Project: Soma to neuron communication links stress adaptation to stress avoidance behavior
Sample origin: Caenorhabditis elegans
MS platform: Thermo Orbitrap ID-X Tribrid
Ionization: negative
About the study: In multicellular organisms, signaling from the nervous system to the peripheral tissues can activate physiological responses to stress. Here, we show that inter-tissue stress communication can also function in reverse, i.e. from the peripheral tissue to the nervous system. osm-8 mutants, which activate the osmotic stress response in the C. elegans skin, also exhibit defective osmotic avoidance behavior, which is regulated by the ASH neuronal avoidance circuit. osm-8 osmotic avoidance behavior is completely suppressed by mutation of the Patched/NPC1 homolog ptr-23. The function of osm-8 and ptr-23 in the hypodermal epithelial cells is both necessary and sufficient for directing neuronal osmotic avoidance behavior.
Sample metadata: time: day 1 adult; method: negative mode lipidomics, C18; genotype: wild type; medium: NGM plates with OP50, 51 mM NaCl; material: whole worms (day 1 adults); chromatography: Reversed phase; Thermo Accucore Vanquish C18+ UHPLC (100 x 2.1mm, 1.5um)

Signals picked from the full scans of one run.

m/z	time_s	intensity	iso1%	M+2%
1250.074	1312	7.5e4	98	42
256.963	1312	4.4e4	-	-
290.969	1314	3.0e5	-	-
391.306	1315	8.1e4	-	-
299.259	1316	5.0e4	26	-
372.971	1316	7.2e4	-	-
283.255	1316	6.3e4	-	-
1046.896	1317	4.5e4	79	32
292.192	1318	1.1e5	-	-
391.288	1318	5.3e4	-	-
391.315	1319	7.3e4	-	-
283.255	1320	5.0e4	-	-
283.255	1323	7.3e4	-	-
346.260	1323	1.8e5	-	-
283.274	1323	6.1e4	-	-
507.354	1325	1.2e5	-	-
683.101	1325	7.8e4	-	-
301.217	1325	7.0e4	-	-
369.301	1326	4.5e4	-	-
418.325	1329	4.5e4	-	-
275.165	1329	4.5e4	-	-
389.292	1330	8.7e4	-	-
283.272	1333	6.4e4	-	-
277.181	1333	1.6e5	-	-
283.254	1339	4.6e4	-	-
417.322	1341	1.6e5	-	-
283.255	1343	8.1e4	-	-
283.254	1349	5.3e4	-	-
297.989	1351	5.2e4	-	-
285.271	1358	1.3e5	-	-
283.256	1358	5.9e4	-	-
255.236	1363	5.1e4	-	-
283.274	1363	5.2e4	-	-
283.254	1364	5.7e4	-	-
385.314	1367	6.5e4	-	-
283.256	1368	4.6e4	-	-
311.168	1372	6.0e4	-	-
283.254	1374	6.0e4	-	-
325.184	1378	6.1e4	-	-
387.956	1380	5.2e4	-	-
255.236	1381	6.5e4	-	-
451.325	1384	9.6e4	-	-
369.283	1385	8.3e4	-	-
283.255	1387	5.8e4	-	-
265.148	1391	5.8e4	-	-
292.025	1392	7.2e4	-	-
257.240	1392	6.6e4	-	-
299.201	1393	9.9e4	-	-
283.255	1393	5.9e4	-	-
283.255	1401	6.0e4	-	-
473.218	1401	5.1e4	34	-
399.330	1404	4.5e4	27	-
283.254	1408	5.7e4	-	-
283.274	1412	4.9e4	-	-
283.260	1427	1.2e5	-	-
283.256	1429	5.3e4	-	-
283.255	1430	5.5e4	-	-
613.559	1431	5.3e4	-	-
283.255	1437	5.2e4	-	-
283.254	1438	4.7e4	-	-
283.255	1445	4.8e4	-	-
283.256	1462	5.2e4	-	-
265.048	1462	1.6e5	-	-
283.272	1466	4.5e4	-	-
283.256	1475	5.8e4	-	-
283.254	1493	4.9e4	-	-
283.256	1509	5.3e4	-	-
365.956	1515	6.1e4	-	-
337.236	1515	1.8e5	-	-
529.273	1519	4.4e4	-	-
283.255	1520	4.6e4	-	-
283.256	1524	4.9e4	-	-
447.270	1525	1.1e5	-	-
283.256	1536	4.9e4	-	-
283.255	1542	4.9e4	-	-
365.267	1545	3.1e5	25	-
419.239	1548	6.3e4	-	-
283.256	1553	5.0e4	-	-
280.979	1554	8.8e4	-	-
463.346	1557	6.8e4	-	-
307.998	1559	1.1e5	-	-
285.036	1567	1.6e5	-	-
255.236	1568	6.3e4	-	-
392.975	1569	5.9e4	-	-
474.978	1570	4.9e4	-	-
367.038	1571	1.9e5	-	-
390.000	1571	1.5e5	-	-
449.041	1571	1.5e5	-	-
362.981	1571	9.1e4	-	-
452.016	1571	5.4e4	-	-
283.256	1571	5.3e4	-	-
531.045	1579	1.1e5	-	-
291.007	1580	1.9e5	-	-
537.016	1580	1.6e5	-	-
481.982	1580	1.6e5	-	-
317.977	1580	1.5e5	-	-
472.003	1580	1.3e5	-	-
455.013	1580	1.3e5	-	-
369.997	1580	1.1e5	-	-
613.048	1580	8.5e4	-	-
